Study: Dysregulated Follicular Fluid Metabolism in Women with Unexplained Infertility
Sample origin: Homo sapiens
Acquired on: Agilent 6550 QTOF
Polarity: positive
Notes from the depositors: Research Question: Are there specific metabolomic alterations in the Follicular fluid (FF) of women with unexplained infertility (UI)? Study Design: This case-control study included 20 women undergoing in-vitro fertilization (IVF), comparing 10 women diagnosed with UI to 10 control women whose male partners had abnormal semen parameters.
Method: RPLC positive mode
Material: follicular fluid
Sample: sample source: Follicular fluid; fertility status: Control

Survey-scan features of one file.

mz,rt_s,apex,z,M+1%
145.0731,14,8.6e2,-,-
199.0893,14,7.5e2,-,-
186.1462,14,3.2e2,-,-
157.9742,15,6.2e2,-,-
131.9860,15,4.9e2,-,-
258.9257,16,3.9e2,-,-
231.0812,20,6.7e2,-,-
223.1289,20,5.5e2,-,-
154.1291,20,4.4e2,-,-
259.1110,20,4.0e2,-,-
199.9743,20,3.3e2,-,-
235.0918,21,8.3e2,-,-
208.9798,21,5.2e2,-,-
143.9571,21,4.2e2,-,-
173.0123,22,8.3e2,-,-
120.1000,22,5.9e2,-,-
270.9141,22,2.3e2,-,-
195.1332,23,9.2e2,-,-
134.0582,23,6.2e2,-,-
215.0138,23,5.8e2,-,-
106.0675,23,4.1e2,-,-
428.6763,23,3.1e2,-,-
126.0566,25,5.3e2,-,-
254.8186,25,4.5e2,-,-
179.1401,25,4.0e2,-,-
284.9317,25,4.0e2,-,-
103.0524,25,3.9e2,-,-
319.1172,25,3.7e2,-,-
334.9070,25,3.3e2,-,-
213.0667,26,3.8e2,-,-
240.0803,27,5.9e2,-,-
129.9695,27,5.4e2,-,-
149.9410,27,5.1e2,-,-
101.0586,27,4.5e2,-,-
429.3665,27,4.1e2,-,-
219.0940,27,3.3e2,-,-
358.7022,27,2.5e2,-,-
128.0568,28,9.2e2,-,-
199.0492,28,5.4e2,-,-
172.0139,32,1.6e3,-,-
144.9948,32,9.5e2,-,-
153.0635,32,8.3e2,-,-
227.0730,32,5.6e2,-,-
360.6984,32,4.7e2,-,-
239.1458,32,4.7e2,-,-
254.8955,32,4.4e2,-,-
253.1040,32,4.3e2,-,-
107.0243,33,5.9e2,-,-
188.0639,33,5.3e2,-,-
178.1052,33,4.2e2,-,-
301.9622,33,3.2e2,-,-
225.1458,33,3.1e2,-,-
189.0648,34,6.0e2,-,-
211.0572,34,6.0e2,-,-
177.1244,34,5.2e2,-,-
420.6548,34,4.0e2,-,-
229.0094,34,3.9e2,-,-
147.9811,34,3.8e2,-,-
293.2408,34,3.7e2,-,-
254.0836,34,3.6e2,-,-
126.9653,34,3.2e2,-,-
292.9435,34,2.8e2,-,-
200.9995,35,6.9e2,-,-
201.0976,35,6.4e2,-,-
235.0697,35,5.8e2,-,-
198.0913,35,5.4e2,-,-
236.1253,35,3.8e2,-,-
101.9924,35,3.5e2,-,-
372.7301,35,2.5e2,-,-
131.0485,36,4.4e2,-,-
360.8662,36,3.7e2,-,-
231.0252,36,2.9e2,-,-
160.0919,37,4.6e2,-,-
253.2127,37,4.2e2,-,-
211.1296,37,3.5e2,-,-
267.1200,37,3.4e2,-,-
302.8246,37,3.4e2,-,-
219.1328,37,2.9e2,-,-
165.0517,38,9.7e2,-,-
120.0868,38,9.0e2,-,-
144.0615,38,5.6e2,-,-
106.0640,38,4.8e2,-,-
542.5876,38,4.1e2,-,-
205.0844,38,3.2e2,-,-
149.9968,38,3.0e2,-,-
188.0666,39,8.5e2,-,-
131.0122,39,5.8e2,-,-
207.1348,39,5.1e2,-,-
275.0064,39,5.0e2,-,-
223.0905,39,4.1e2,-,-
249.1107,39,3.7e2,-,-
212.0672,39,3.4e2,-,-
370.3502,39,3.0e2,-,-
133.0139,39,3.0e2,-,-
267.0767,40,5.9e2,-,-
334.0180,40,4.6e2,-,-
195.0026,40,4.4e2,-,-
334.9450,40,4.0e2,-,-
183.9110,40,3.6e2,-,-
362.6955,40,3.6e2,-,-
